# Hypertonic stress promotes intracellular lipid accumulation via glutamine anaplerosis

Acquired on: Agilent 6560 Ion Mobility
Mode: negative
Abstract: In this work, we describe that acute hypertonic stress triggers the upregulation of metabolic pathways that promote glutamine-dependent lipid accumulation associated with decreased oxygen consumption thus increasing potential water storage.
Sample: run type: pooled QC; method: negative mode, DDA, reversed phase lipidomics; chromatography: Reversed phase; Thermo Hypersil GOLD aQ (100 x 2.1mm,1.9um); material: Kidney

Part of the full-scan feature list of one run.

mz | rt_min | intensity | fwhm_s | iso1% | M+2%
1505.131 | 13.03 | 8.2e3 | 21 | - | -
906.588 | 13.03 | 6.3e3 | 9 | 52 | -
1414.059 | 13.03 | 3.4e3 | 14 | - | -
1398.030 | 13.03 | 3.3e3 | 10 | 83 | -
648.497 | 13.04 | 1.0e4 | 6 | - | -
591.572 | 13.04 | 9.9e3 | 27 | 40 | -
1554.129 | 13.04 | 8.1e3 | 11 | - | -
667.513 | 13.04 | 5.4e3 | 22 | 34 | -
1622.168 | 13.04 | 5.2e3 | 13 | - | -
1489.150 | 13.04 | 4.7e3 | 8 | 114 | -
661.613 | 13.04 | 3.4e3 | 23 | - | -
1451.084 | 13.05 | 5.0e3 | 9 | 115 | 83
1262.039 | 13.06 | 6.1e3 | 5 | 88 | 40
1415.065 | 13.06 | 3.3e3 | 10 | - | -
1467.097 | 13.06 | 1.0e4 | 18 | 145 | 95
1288.053 | 13.06 | 7.4e3 | 5 | 75 | 45
1417.081 | 13.06 | 7.2e3 | 14 | - | -
1521.125 | 13.06 | 6.6e3 | 14 | - | -
649.501 | 13.06 | 4.5e3 | 8 | - | -
1210.009 | 13.06 | 3.9e3 | 6 | 64 | -
594.511 | 13.06 | 3.8e3 | 10 | - | -
859.561 | 13.06 | 3.4e3 | 16 | - | -
165.019 | 13.08 | 9.5e3 | 13 | - | -
1479.111 | 13.08 | 8.6e3 | 13 | - | -
650.499 | 13.08 | 6.5e3 | 6 | 36 | -
687.498 | 13.08 | 4.2e3 | 8 | - | -
1454.112 | 13.09 | 9.9e3 | 9 | 85 | 53
1515.163 | 13.09 | 8.3e3 | 12 | 93 | -
1509.114 | 13.09 | 6.9e3 | 22 | - | -
1212.023 | 13.09 | 3.5e3 | 5 | 62 | -
800.562 | 13.10 | 8.4e3 | 9 | - | -
1416.077 | 13.10 | 7.6e3 | 14 | - | -
1300.072 | 13.10 | 5.9e3 | 6 | 87 | 43
1390.063 | 13.10 | 5.6e3 | 10 | 89 | 88
1579.115 | 13.12 | 9.3e3 | 11 | 104 | -
850.593 | 13.12 | 5.3e3 | 10 | 58 | -
883.596 | 13.12 | 4.8e3 | 8 | 50 | -
896.565 | 13.12 | 3.4e3 | 10 | - | -
1640.154 | 13.13 | 8.4e3 | 8 | - | -
1603.115 | 13.13 | 6.9e3 | 7 | 108 | -
